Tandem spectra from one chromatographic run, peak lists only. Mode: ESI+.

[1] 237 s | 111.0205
88.0047 | 100.0; 97.0100 | 15.9; 78.9994 | 11.1; 79.0183 | 7.7; 56.9654 | 2.9; 101.0255 | 2.1; 85.9490 | 1.5; 70.0292 | 1.5; 70.0131 | 1.5; 69.0453 | 1.5

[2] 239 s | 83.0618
72.0285 | 100.0; 56.0502 | 93.1; 59.0264 | 33.5; 58.9830 | 29.3

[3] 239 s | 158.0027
125.0027 | 100.0; 106.9923 | 85.2; 111.9687 | 48.5; 97.0080 | 19.1; 129.9792 | 12.8; 78.9975 | 10.5; 95.9739 | 8.4; 70.9425 | 6.5; 139.9634 | 6.4; 158.0028 | 4.2

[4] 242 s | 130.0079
97.0081 | 100.0; 78.9976 | 27.6; 120.0238 | 24.7; 130.0080 | 6.9; 102.0133 | 6.0; 68.9528 | 5.9; 88.9907 | 5.3; 102.0224 | 4.6; 88.9531 | 4.1; 125.0027 | 2.9

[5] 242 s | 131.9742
122.0195 | 100.0; 99.0037 | 34.7; 104.0089 | 8.4; 80.9932 | 8.1; 90.9039 | 7.0; 97.0079 | 4.8; 113.9642 | 4.8; 86.0968 | 3.7; 91.9513 | 2.7; 76.9986 | 2.2

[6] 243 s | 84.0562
84.0562 | 100.0; 72.0286 | 12.4; 56.0502 | 7.1

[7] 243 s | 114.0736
91.0579 | 100.0; 73.0474 | 65.6; 72.9378 | 61.7; 90.9482 | 19.7; 75.0268 | 2.1; 79.0549 | 1.3; 93.0371 | 1.1; 96.0813 | 1.1; 108.9590 | 1.0

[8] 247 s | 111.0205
88.0048 | 100.0; 97.0099 | 20.9; 78.9995 | 9.2; 79.0183 | 5.5; 56.9655 | 4.4; 83.0609 | 3.3; 69.0454 | 2.8; 106.0047 | 2.8; 70.0133 | 2.6

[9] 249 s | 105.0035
105.0037 | 100.0; 86.9932 | 86.3; 68.9828 | 48.3; 56.9653 | 6.1

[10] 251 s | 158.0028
106.9923 | 100.0; 125.0027 | 99.0; 111.9687 | 82.6; 95.9739 | 21.6; 97.0080 | 19.0; 78.9975 | 18.7; 70.9424 | 13.2; 139.9633 | 11.9; 129.9790 | 11.4; 54.9476 | 7.0

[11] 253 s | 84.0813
53.0029 | 100.0; 84.0813 | 34.3; 53.9982 | 22.4; 67.9900 | 22.3; 56.0583 | 9.9; 54.0109 | 6.7; 56.0503 | 5.8; 55.0550 | 4.6; 58.9322 | 4.5; 79.8685 | 4.4

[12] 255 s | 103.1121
84.9602 | 100.0; 60.0451 | 18.6; 53.0029 | 18.4; 61.0404 | 8.4; 56.9655 | 6.2; 53.9981 | 5.6; 61.0485 | 4.6

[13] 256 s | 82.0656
53.0029 | 100.0; 53.9981 | 20.0; 82.0657 | 12.3; 71.0298 | 8.8; 80.0580 | 6.3; 78.0093 | 6.0; 67.9901 | 5.9; 52.0189 | 3.9; 53.9407 | 3.9

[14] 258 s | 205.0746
84.9602 | 100.0; 118.9428 | 21.8; 136.9532 | 19.1; 163.0277 | 12.3; 102.9706 | 10.3; 187.0816 | 9.2; 90.9482 | 5.6; 145.0346 | 5.0; 74.9534 | 4.5; 105.0038 | 3.8

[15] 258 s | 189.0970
105.0036 | 100.0; 86.9932 | 73.0; 147.0502 | 45.9; 68.9827 | 12.6; 123.0140 | 11.9; 165.0607 | 11.9; 121.9730 | 6.9; 129.0201 | 5.2; 129.0398 | 4.9; 148.0509 | 3.3

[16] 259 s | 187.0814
119.9754 | 100.0; 116.9520 | 42.8; 145.0347 | 37.3; 118.9677 | 35.6; 84.9603 | 34.6; 163.9650 | 28.9; 117.9598 | 22.4; 134.9624 | 17.3; 145.9545 | 13.6; 141.9834 | 11.2

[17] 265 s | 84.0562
53.0029 | 100.0; 84.0562 | 63.3; 56.0583 | 28.5; 67.9899 | 25.3; 53.9982 | 21.2; 55.0549 | 19.6; 78.0093 | 4.1; 54.0107 | 4.1; 54.0611 | 3.0

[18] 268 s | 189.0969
105.0037 | 100.0; 86.9933 | 67.1; 147.0503 | 46.5; 123.0141 | 14.2; 165.0609 | 12.8; 68.9828 | 10.6; 121.9730 | 4.8; 129.0199 | 2.9; 129.0399 | 2.7; 148.0518 | 2.1

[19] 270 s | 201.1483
141.9586 | 100.0; 159.9692 | 60.1; 113.9640 | 48.3; 97.9692 | 13.8; 131.9744 | 9.2; 128.9510 | 7.6; 72.9377 | 6.0; 182.9024 | 5.7; 90.9481 | 4.6; 155.9748 | 4.5

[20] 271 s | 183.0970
99.0037 | 100.0; 113.9640 | 82.5; 141.9586 | 24.0; 159.9692 | 17.5; 97.9692 | 17.2; 131.9744 | 14.8; 80.9933 | 10.4; 72.9377 | 10.1; 56.9428 | 3.7; 164.9701 | 3.6

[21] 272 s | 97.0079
97.0080 | 100.0; 78.9976 | 27.7; 55.0549 | 8.9; 60.9871 | 7.5; 69.0453 | 6.7

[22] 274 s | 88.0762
70.0658 | 100.0; 88.0762 | 84.5; 71.0499 | 12.0; 60.0451 | 7.7; 71.0134 | 6.3

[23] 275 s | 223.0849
84.9603 | 100.0; 163.0277 | 44.0; 145.0172 | 13.3; 181.0814 | 9.4; 102.9707 | 8.0; 132.9796 | 7.9; 138.9536 | 5.6; 181.0381 | 5.5; 149.0236 | 4.7; 178.9848 | 4.6

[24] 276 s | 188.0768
128.0194 | 100.0; 147.0503 | 93.6; 105.0036 | 85.4; 86.9932 | 62.6; 110.0091 | 28.4; 165.0605 | 24.1; 146.0298 | 21.7; 123.0141 | 13.3; 113.9639 | 12.3; 129.0397 | 9.3

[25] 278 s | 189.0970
105.0036 | 100.0; 86.9932 | 76.9; 147.0502 | 47.2; 123.0140 | 14.4; 68.9827 | 14.1; 165.0608 | 13.3; 121.9729 | 4.2; 129.0401 | 3.0; 106.0044 | 2.7; 148.0516 | 2.4

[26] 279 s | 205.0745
84.9602 | 100.0; 118.9428 | 17.2; 136.9532 | 14.9; 163.0278 | 12.8; 102.9706 | 9.1; 187.0815 | 6.4; 145.0345 | 5.3; 90.9481 | 4.8; 74.9534 | 4.4; 105.0035 | 3.0

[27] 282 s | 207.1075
147.0502 | 100.0; 105.0036 | 62.3; 86.9932 | 44.5; 165.0607 | 25.4; 123.0139 | 8.6; 118.9427 | 8.1; 84.9602 | 7.2; 136.9531 | 7.1; 129.0398 | 7.0; 68.9827 | 6.4

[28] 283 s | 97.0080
97.0081 | 100.0; 78.9976 | 34.5; 60.9871 | 14.2; 55.0549 | 7.7; 69.0453 | 4.8

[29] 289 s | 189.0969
105.0037 | 100.0; 86.9933 | 74.4; 147.0503 | 50.0; 68.9828 | 14.3; 123.0141 | 13.1; 165.0607 | 13.0; 121.9729 | 8.4; 129.0398 | 4.0; 118.9495 | 2.9; 148.0518 | 2.7

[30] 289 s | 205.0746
84.9603 | 100.0; 118.9429 | 25.7; 136.9533 | 19.4; 163.0278 | 13.8; 102.9706 | 10.6; 187.0817 | 10.4; 90.9482 | 5.9; 74.9534 | 5.0; 145.0346 | 4.8; 105.0036 | 4.2

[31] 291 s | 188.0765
128.0195 | 100.0; 147.0502 | 94.3; 86.9933 | 77.1; 105.0037 | 72.1; 110.0090 | 31.9; 165.0607 | 23.7; 113.9639 | 22.5; 146.0298 | 21.4; 123.0142 | 12.5; 120.9757 | 11.0

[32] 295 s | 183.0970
113.9640 | 100.0; 99.0037 | 81.2; 141.9586 | 34.1; 159.9691 | 24.3; 131.9744 | 17.7; 97.9692 | 15.8; 72.9377 | 11.5; 80.9932 | 6.7; 56.9429 | 4.6; 164.9699 | 3.5

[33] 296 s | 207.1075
147.0503 | 100.0; 105.0036 | 61.7; 86.9932 | 53.5; 165.0607 | 28.8; 136.9532 | 12.3; 118.9428 | 12.0; 123.0141 | 7.4; 84.9602 | 6.4; 183.9814 | 6.2; 189.0792 | 6.2

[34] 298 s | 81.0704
81.0704 | 100.0; 79.0548 | 70.8; 53.0393 | 12.0; 65.0393 | 2.8; 66.0470 | 2.0

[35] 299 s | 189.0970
105.0036 | 100.0; 86.9932 | 76.3; 147.0502 | 50.9; 123.0141 | 16.2; 68.9828 | 15.2; 165.0607 | 12.6; 121.9730 | 10.8; 120.9653 | 5.4; 129.0204 | 5.2; 129.0399 | 4.6

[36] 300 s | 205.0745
84.9603 | 100.0; 118.9429 | 32.1; 136.9533 | 27.0; 187.0816 | 14.0; 163.0278 | 11.3; 186.9652 | 9.0; 90.9482 | 8.7; 102.9706 | 8.1; 74.9534 | 7.2; 145.0347 | 6.4

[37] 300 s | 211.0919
99.0037 | 100.0; 126.9984 | 63.4; 80.9934 | 11.0; 108.9880 | 9.8; 108.9142 | 8.4; 126.9246 | 3.8; 145.0087 | 3.5; 169.0343 | 3.3; 84.9601 | 3.3; 147.0501 | 3.0

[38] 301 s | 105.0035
105.0037 | 100.0; 86.9933 | 91.3; 68.9828 | 43.7; 77.0497 | 6.0; 53.9350 | 5.5

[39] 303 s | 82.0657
53.0029 | 100.0; 53.9981 | 22.4; 67.9900 | 12.7; 82.0657 | 10.4; 80.0582 | 9.6; 50.0098 | 5.8; 52.9270 | 5.6; 71.0304 | 5.4; 58.0074 | 5.3; 71.0420 | 5.3

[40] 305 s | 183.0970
113.9639 | 100.0; 99.0037 | 70.5; 141.9586 | 35.4; 159.9692 | 25.1; 131.9743 | 23.6; 97.9692 | 18.4; 72.9377 | 10.5; 80.9933 | 6.8; 164.9700 | 4.9; 90.9482 | 3.8

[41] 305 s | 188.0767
128.0195 | 100.0; 147.0503 | 95.6; 105.0036 | 71.3; 86.9933 | 64.0; 165.0608 | 30.5; 110.0090 | 24.6; 113.9640 | 24.2; 146.0299 | 21.1; 120.9755 | 11.4; 100.0248 | 10.5

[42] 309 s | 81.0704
81.0705 | 100.0; 79.0548 | 63.5; 53.0393 | 10.8; 58.9178 | 2.7; 70.9353 | 2.7

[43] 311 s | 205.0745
84.9602 | 100.0; 118.9428 | 41.7; 136.9532 | 40.7; 187.0814 | 22.6; 163.0277 | 13.9; 74.9534 | 11.7; 102.9706 | 10.2; 90.9482 | 9.7; 186.9650 | 9.3; 105.0036 | 8.8

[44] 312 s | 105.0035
105.0036 | 100.0; 86.9932 | 75.6; 68.9827 | 53.3; 86.1038 | 6.7; 79.0873 | 5.7

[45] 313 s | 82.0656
53.0029 | 100.0; 53.9981 | 19.7; 67.9899 | 13.7; 82.0657 | 10.7; 78.0092 | 6.1; 69.0044 | 4.3

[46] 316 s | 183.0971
113.9639 | 100.0; 99.0037 | 57.7; 141.9586 | 37.3; 159.9691 | 27.0; 131.9743 | 21.0; 97.9692 | 19.5; 72.9377 | 10.1; 164.9699 | 5.9; 80.9932 | 5.2; 90.9482 | 5.2

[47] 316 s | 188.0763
128.0194 | 100.0; 105.0036 | 79.2; 147.0503 | 74.0; 86.9932 | 69.5; 113.9640 | 33.0; 110.0091 | 29.2; 165.0605 | 19.8; 141.9586 | 12.7; 146.0297 | 12.1; 159.9688 | 10.5

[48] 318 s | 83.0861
55.0549 | 100.0; 83.0861 | 11.3; 53.0394 | 2.1; 53.0029 | 1.7

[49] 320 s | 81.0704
81.0705 | 100.0; 79.0548 | 61.1; 53.0393 | 10.2; 66.0470 | 4.8; 74.0255 | 2.6

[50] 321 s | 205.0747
84.9603 | 100.0; 118.9429 | 49.4; 136.9532 | 34.1; 187.0815 | 30.6; 186.9652 | 15.4; 90.9482 | 14.2; 74.9534 | 11.7; 105.0036 | 11.2; 102.9706 | 10.1; 163.0277 | 9.5

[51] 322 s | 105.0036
105.0036 | 100.0; 86.9933 | 74.2; 68.9828 | 48.6; 53.0229 | 5.5

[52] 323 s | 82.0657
53.0029 | 100.0; 82.0656 | 14.5; 53.9981 | 13.8; 67.9899 | 11.4; 71.0298 | 10.5; 57.0121 | 4.6

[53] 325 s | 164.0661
122.0194 | 100.0; 119.9753 | 31.1; 118.9674 | 19.0; 84.9602 | 17.8; 116.9518 | 13.6; 55.9351 | 9.4; 117.9596 | 7.6; 105.9349 | 6.7; 104.0089 | 6.4; 135.9453 | 6.0

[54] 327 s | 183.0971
113.9639 | 100.0; 99.0037 | 40.9; 141.9586 | 35.1; 159.9691 | 25.5; 131.9743 | 22.7; 97.9692 | 18.6; 72.9377 | 12.1; 164.9700 | 5.5; 80.9933 | 4.4; 56.9429 | 4.1

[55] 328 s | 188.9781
105.0037 | 100.0; 86.9932 | 79.2; 147.0503 | 56.2; 121.9730 | 24.0; 68.9828 | 16.8; 165.0608 | 13.9; 123.0141 | 13.8; 170.9633 | 12.4; 118.9494 | 12.0; 120.9651 | 10.7

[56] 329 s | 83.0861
55.0549 | 100.0; 83.0861 | 10.2; 53.0393 | 2.7; 53.0029 | 1.4

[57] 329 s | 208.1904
184.9694 | 100.0; 184.9779 | 13.6; 148.0510 | 11.7; 165.9561 | 9.0; 84.9602 | 8.3; 174.9848 | 7.4; 88.0760 | 5.9; 74.9667 | 5.8; 144.1425 | 5.8; 102.0748 | 5.4

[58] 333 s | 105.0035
105.0036 | 100.0; 86.9932 | 70.3; 68.9827 | 39.6; 86.8869 | 4.4

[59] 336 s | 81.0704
81.0705 | 100.0; 79.0548 | 68.0; 53.0393 | 10.6; 68.8875 | 4.5

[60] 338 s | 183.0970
113.9640 | 100.0; 141.9586 | 39.2; 99.0037 | 31.1; 159.9692 | 25.6; 131.9744 | 22.2; 97.9692 | 16.7; 72.9377 | 11.9; 164.9700 | 7.0; 56.9429 | 4.1; 90.9481 | 3.9

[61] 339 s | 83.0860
55.0549 | 100.0; 83.0860 | 12.3; 53.0393 | 2.0; 76.9130 | 1.2

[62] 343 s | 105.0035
86.9933 | 100.0; 105.0036 | 99.5; 68.9828 | 47.1; 94.0404 | 5.7

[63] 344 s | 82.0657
53.0029 | 100.0; 53.9981 | 14.3; 82.0656 | 12.5; 67.9899 | 10.3; 80.0578 | 7.3; 71.0298 | 5.9

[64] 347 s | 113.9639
72.9378 | 100.0; 91.0579 | 77.4; 73.0474 | 59.8; 90.9482 | 29.2; 113.9639 | 19.0; 72.0814 | 8.4; 79.0548 | 4.4; 96.0813 | 4.2; 69.0706 | 4.0; 108.9590 | 3.3

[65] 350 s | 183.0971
113.9640 | 100.0; 141.9587 | 36.5; 159.9692 | 25.6; 131.9744 | 21.4; 97.9692 | 18.5; 99.0038 | 15.9; 72.9377 | 12.0; 164.9702 | 4.5; 56.9429 | 4.5; 90.9482 | 3.6

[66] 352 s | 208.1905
184.9695 | 100.0; 84.9601 | 10.7; 145.1916 | 7.3; 174.9849 | 7.2; 184.2272 | 6.6; 148.0509 | 6.2; 89.9645 | 5.7; 52.0087 | 5.4

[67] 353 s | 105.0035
105.0037 | 100.0; 86.9932 | 91.8; 68.9828 | 43.9; 70.9137 | 5.5

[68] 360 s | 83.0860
55.0549 | 100.0; 83.0861 | 11.3; 53.0393 | 4.9; 53.0341 | 2.8

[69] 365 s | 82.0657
71.0297 | 100.0; 62.0245 | 37.1; 53.0029 | 21.3; 53.9981 | 3.5; 67.9899 | 3.0; 82.0656 | 2.4; 80.0348 | 2.3; 78.0091 | 1.7; 55.0025 | 1.6; 52.0671 | 1.6

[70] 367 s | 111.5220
88.0048 | 100.0; 89.0025 | 67.3; 97.0100 | 13.5; 98.0077 | 12.5; 78.9995 | 12.5; 79.9973 | 9.2; 79.0183 | 3.2; 56.9654 | 2.6; 70.0133 | 1.8; 70.9423 | 1.1

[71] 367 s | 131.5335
122.0195 | 100.0; 88.0047 | 47.7; 99.0036 | 34.7; 80.9933 | 9.2; 104.0092 | 9.1; 86.0973 | 8.2; 115.9644 | 5.8

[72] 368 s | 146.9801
123.9645 | 100.0; 124.0150 | 47.2; 105.9543 | 11.6; 64.9279 | 10.0; 56.9654 | 3.5; 70.9570 | 3.1; 128.0921 | 2.7

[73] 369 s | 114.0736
91.0579 | 100.0; 73.0474 | 76.4; 72.9378 | 42.4; 90.9482 | 13.5; 91.0010 | 9.0; 71.0296 | 4.2; 75.0267 | 2.4; 79.0547 | 2.4; 100.0063 | 2.0; 69.0704 | 1.8

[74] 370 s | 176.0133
125.0027 | 100.0; 106.9923 | 88.9; 158.0029 | 50.2; 176.0134 | 21.9; 97.0080 | 11.7; 78.9975 | 5.8; 148.0186 | 5.8; 118.0864 | 3.4; 58.0658 | 3.4; 166.0294 | 3.2

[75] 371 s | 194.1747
135.0441 | 100.0; 130.0170 | 79.7; 170.9735 | 69.2; 141.9702 | 39.5; 111.9686 | 38.5; 58.0657 | 20.6; 171.1304 | 18.3; 132.0533 | 15.7; 112.0063 | 15.3; 143.1907 | 14.3

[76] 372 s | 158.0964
125.0027 | 100.0; 158.0965 | 88.6; 106.9923 | 79.1; 97.0080 | 18.2; 78.9976 | 14.7; 111.9687 | 12.0; 115.9641 | 5.5; 56.9654 | 5.0; 116.9675 | 2.7; 63.0028 | 2.4

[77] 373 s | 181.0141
111.9687 | 100.0; 116.9722 | 48.2; 139.9633 | 46.3; 157.9739 | 29.7; 95.9740 | 24.3; 129.9790 | 24.1; 139.9879 | 16.7; 70.9424 | 12.0; 140.9907 | 9.5; 164.0734 | 6.8

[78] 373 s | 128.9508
59.0611 | 100.0; 71.0861 | 91.7; 86.0967 | 47.9; 53.0029 | 34.6; 112.0759 | 34.4; 76.9937 | 32.7; 55.0550 | 30.5

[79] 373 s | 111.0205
88.0048 | 100.0; 97.0100 | 13.8; 78.9996 | 13.4; 79.0185 | 3.2; 56.9655 | 2.3; 60.0450 | 1.3; 87.0046 | 1.2

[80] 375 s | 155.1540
113.9639 | 100.0; 72.9377 | 42.3; 131.9743 | 29.0; 155.1543 | 23.8; 90.9482 | 13.0; 128.9509 | 7.7; 73.0766 | 4.7; 55.9351 | 4.4; 146.9613 | 2.8; 109.1014 | 1.7

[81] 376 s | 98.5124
87.0046 | 100.0; 77.9993 | 55.8; 56.9654 | 12.2; 72.9376 | 8.1; 90.9481 | 6.8; 70.0656 | 5.5

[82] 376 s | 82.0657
71.0297 | 100.0; 62.0245 | 32.7; 53.0029 | 16.9; 53.9981 | 4.9; 82.0659 | 2.9; 79.0252 | 2.3; 50.0048 | 2.1

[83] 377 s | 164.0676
100.0248 | 100.0; 122.0195 | 83.1; 82.0144 | 45.9; 118.0351 | 25.0; 123.0406 | 7.3; 141.0511 | 6.4; 104.0090 | 5.8; 164.0703 | 3.2; 64.0328 | 1.9; 114.0279 | 1.7

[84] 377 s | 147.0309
123.9646 | 100.0; 124.0152 | 70.9; 105.9542 | 11.6; 64.9279 | 8.6; 142.0255 | 5.4; 124.0467 | 4.5; 122.0199 | 4.4; 106.0049 | 4.0; 147.0307 | 3.7

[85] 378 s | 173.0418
150.0143 | 100.0; 173.0420 | 47.0; 122.0195 | 35.3; 132.0037 | 33.7; 104.0090 | 6.3; 99.0037 | 5.1; 149.9404 | 4.3; 131.9299 | 3.5; 80.9933 | 2.5; 109.1014 | 2.1

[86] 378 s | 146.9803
123.9646 | 100.0; 124.0152 | 72.9; 105.9542 | 11.6; 64.9279 | 11.1; 142.0254 | 4.7; 122.0198 | 3.4; 146.9806 | 2.9; 51.9500 | 2.8; 60.9045 | 2.8; 144.9082 | 2.4

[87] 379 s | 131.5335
88.0048 | 100.0; 122.0195 | 59.4; 99.0038 | 23.4; 78.9996 | 15.4; 115.9645 | 13.8; 97.0101 | 12.1; 104.0092 | 7.7; 91.0580 | 7.6; 73.0475 | 5.4; 79.0184 | 5.1

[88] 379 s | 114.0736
91.0579 | 100.0; 73.0474 | 93.0; 72.9377 | 16.3; 71.0297 | 6.3; 90.9482 | 6.1; 91.0014 | 3.8; 62.0245 | 3.4; 75.0268 | 2.8; 88.9961 | 1.4; 68.9467 | 1.2

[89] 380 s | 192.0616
128.0194 | 100.0; 123.9645 | 49.5; 110.0091 | 32.3; 146.0296 | 14.1; 99.0038 | 13.8; 150.0141 | 10.5; 146.9803 | 9.7; 160.0502 | 9.3; 169.0343 | 8.2; 100.0247 | 7.5

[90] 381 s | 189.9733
128.0195 | 100.0; 123.9646 | 45.7; 110.0091 | 29.4; 150.0145 | 12.2; 146.0298 | 10.7; 146.9806 | 9.5; 160.0505 | 8.1; 169.0349 | 8.0; 100.0248 | 7.1; 99.0037 | 6.9

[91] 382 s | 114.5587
91.0579 | 100.0; 73.0474 | 82.3; 71.0297 | 18.2; 92.0574 | 12.7; 74.0470 | 9.5; 92.0612 | 6.5; 74.0507 | 6.3; 62.0244 | 6.0; 69.0705 | 5.3; 91.0012 | 3.3

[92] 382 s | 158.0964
158.0965 | 100.0; 125.0027 | 34.1; 106.9923 | 21.7; 97.0081 | 6.9; 78.9976 | 3.3; 111.9686 | 1.5; 116.9675 | 1.2; 115.9644 | 1.0; 148.0184 | 0.9; 63.0028 | 0.8

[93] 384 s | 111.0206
88.0048 | 100.0; 78.9996 | 17.1; 97.0100 | 12.7; 79.0185 | 3.2; 56.9655 | 2.1; 87.0046 | 1.5; 77.9994 | 1.5; 60.0450 | 1.4; 70.0132 | 1.0

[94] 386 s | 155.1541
113.9639 | 100.0; 155.1543 | 42.8; 72.9377 | 37.1; 131.9743 | 27.9; 90.9482 | 9.8; 73.0766 | 8.2; 128.9508 | 2.8; 55.9351 | 1.5; 108.9585 | 1.2; 109.1015 | 1.2

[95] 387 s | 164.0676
100.0248 | 100.0; 82.0143 | 45.3; 118.0351 | 29.0; 122.0194 | 17.5; 123.0407 | 8.3; 141.0507 | 4.7; 104.0090 | 2.6; 159.0616 | 1.7; 140.9725 | 1.7; 107.0062 | 1.5

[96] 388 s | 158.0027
125.0027 | 100.0; 106.9923 | 75.9; 97.0080 | 16.3; 78.9977 | 11.7; 158.0030 | 6.2; 115.9643 | 4.6; 116.9676 | 3.7; 111.9688 | 3.2; 74.9381 | 2.9; 63.0028 | 2.4

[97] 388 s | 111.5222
88.0048 | 100.0; 89.0025 | 73.6; 78.9995 | 18.0; 79.9972 | 12.2; 97.0100 | 11.5; 98.0077 | 7.0; 79.0183 | 3.9; 56.9655 | 3.6; 60.0451 | 1.7; 97.0546 | 1.5

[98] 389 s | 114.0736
73.0474 | 100.0; 91.0579 | 86.8; 72.9378 | 10.4; 71.0298 | 4.9; 91.0011 | 4.4; 90.9483 | 2.7; 114.0737 | 2.6; 62.0246 | 2.3; 75.0267 | 2.1; 61.0112 | 1.8

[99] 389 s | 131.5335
88.0048 | 100.0; 122.0194 | 39.2; 99.0036 | 17.5; 78.9995 | 14.5; 97.0098 | 10.0; 115.9643 | 8.7; 104.0090 | 6.1; 73.0473 | 4.5; 116.9722 | 4.4; 91.0577 | 3.8

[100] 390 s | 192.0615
128.0194 | 100.0; 123.9646 | 36.4; 110.0090 | 27.0; 146.0298 | 12.1; 160.0506 | 9.3; 100.0247 | 7.5; 169.0348 | 7.1; 146.9805 | 6.6; 151.0351 | 3.6; 99.0040 | 3.3

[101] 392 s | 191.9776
128.0194 | 100.0; 123.9646 | 43.8; 110.0090 | 28.3; 146.0298 | 13.6; 100.0248 | 8.3; 146.9800 | 8.1; 82.0144 | 6.0; 105.9542 | 5.8; 168.9401 | 5.6; 169.0348 | 5.4

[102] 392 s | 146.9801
123.9645 | 100.0; 124.0151 | 85.4; 64.9279 | 11.5; 105.9541 | 9.2; 142.0256 | 5.3

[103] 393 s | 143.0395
120.0239 | 100.0; 102.0134 | 15.7; 97.0080 | 14.3

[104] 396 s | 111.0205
88.0048 | 100.0; 78.9995 | 22.4; 97.0100 | 12.0; 79.0185 | 4.7; 56.9654 | 3.2; 77.9993 | 2.4; 60.0451 | 2.2; 69.9944 | 1.6; 87.0045 | 1.3; 70.0132 | 1.0

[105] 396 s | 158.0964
125.0027 | 100.0; 158.0965 | 83.1; 106.9923 | 73.2; 97.0080 | 17.6; 78.9976 | 12.6; 115.9643 | 5.2; 116.9676 | 4.3; 112.0757 | 2.7; 130.0082 | 2.7; 116.9763 | 2.6

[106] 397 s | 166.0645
142.9669 | 100.0; 102.0223 | 64.0; 84.0119 | 26.0; 148.0185 | 18.0; 120.0326 | 15.9; 101.0257 | 13.0; 122.0488 | 9.5; 59.9180 | 6.1; 70.9926 | 5.9; 114.9773 | 5.7

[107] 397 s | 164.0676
100.0248 | 100.0; 82.0144 | 48.9; 118.0351 | 24.6; 122.0195 | 9.8; 123.0406 | 8.8; 141.0510 | 4.8; 159.0615 | 1.9; 58.9985 | 1.5; 68.9502 | 1.3; 97.0359 | 1.3

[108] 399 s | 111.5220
88.0048 | 100.0; 89.0025 | 74.6; 78.9995 | 22.6; 79.9972 | 13.6; 98.0076 | 13.2; 97.0099 | 12.1; 79.0186 | 6.4; 56.9654 | 3.2; 60.0450 | 2.0; 80.0348 | 1.5

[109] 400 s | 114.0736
73.0474 | 100.0; 91.0579 | 82.5; 72.9377 | 10.6; 71.0297 | 6.4; 91.0012 | 3.9; 114.0736 | 3.9; 75.0266 | 2.7; 90.9483 | 1.4; 61.0111 | 1.3; 79.0548 | 1.3

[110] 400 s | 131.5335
88.0047 | 100.0; 122.0195 | 29.4; 97.0102 | 11.9; 99.0036 | 11.2; 78.9995 | 11.1; 115.9644 | 9.1; 91.0578 | 5.3; 104.0090 | 4.0; 73.0474 | 4.0; 79.0185 | 3.3

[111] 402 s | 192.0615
128.0195 | 100.0; 123.9645 | 39.3; 110.0091 | 29.4; 146.0300 | 13.8; 169.0343 | 8.1; 100.0249 | 7.4; 146.9803 | 6.6; 82.0144 | 6.2; 168.9403 | 4.6; 105.9542 | 4.2

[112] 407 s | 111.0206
88.0048 | 100.0; 78.9996 | 20.0; 97.0100 | 10.2; 79.0185 | 5.0; 56.9655 | 2.7; 60.0451 | 2.4; 77.9995 | 2.0; 87.0046 | 1.4; 70.0133 | 1.1

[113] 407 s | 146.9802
123.9645 | 100.0; 124.0151 | 89.8; 105.9542 | 13.9; 64.9279 | 11.4; 146.9804 | 6.6; 142.0255 | 5.8; 91.0548 | 2.8; 80.0547 | 2.5

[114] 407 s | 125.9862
84.9603 | 100.0; 55.0550 | 7.4; 84.0813 | 6.6

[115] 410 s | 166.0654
142.9670 | 100.0; 102.0224 | 60.8; 84.0118 | 24.2; 120.0326 | 19.1; 148.0185 | 12.6; 125.0381 | 8.8; 124.9561 | 7.5; 122.0493 | 6.6; 113.0440 | 6.3; 97.0608 | 5.9

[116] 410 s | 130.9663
88.0048 | 100.0; 78.9996 | 15.4; 97.0100 | 14.5; 89.9403 | 14.1; 107.9507 | 10.5; 115.9644 | 9.1; 130.9666 | 9.0; 71.9298 | 8.9; 111.0205 | 4.6; 126.9721 | 4.6

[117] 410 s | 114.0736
73.0474 | 100.0; 91.0579 | 65.4; 72.9378 | 7.8; 71.0297 | 5.5; 114.0738 | 3.4; 91.0009 | 2.9; 62.0245 | 1.6; 75.0267 | 1.3; 81.9961 | 1.3; 90.9481 | 1.2

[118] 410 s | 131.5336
88.0048 | 100.0; 122.0196 | 31.9; 97.0101 | 15.6; 78.9995 | 13.6; 115.9644 | 12.0; 99.0037 | 9.1; 91.0578 | 6.7; 79.0184 | 5.3; 73.0475 | 4.9; 80.9932 | 3.8

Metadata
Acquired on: Q Exactive
Run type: blank
Method: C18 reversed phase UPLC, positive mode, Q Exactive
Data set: Massive Cotton pos gutcontent faeces
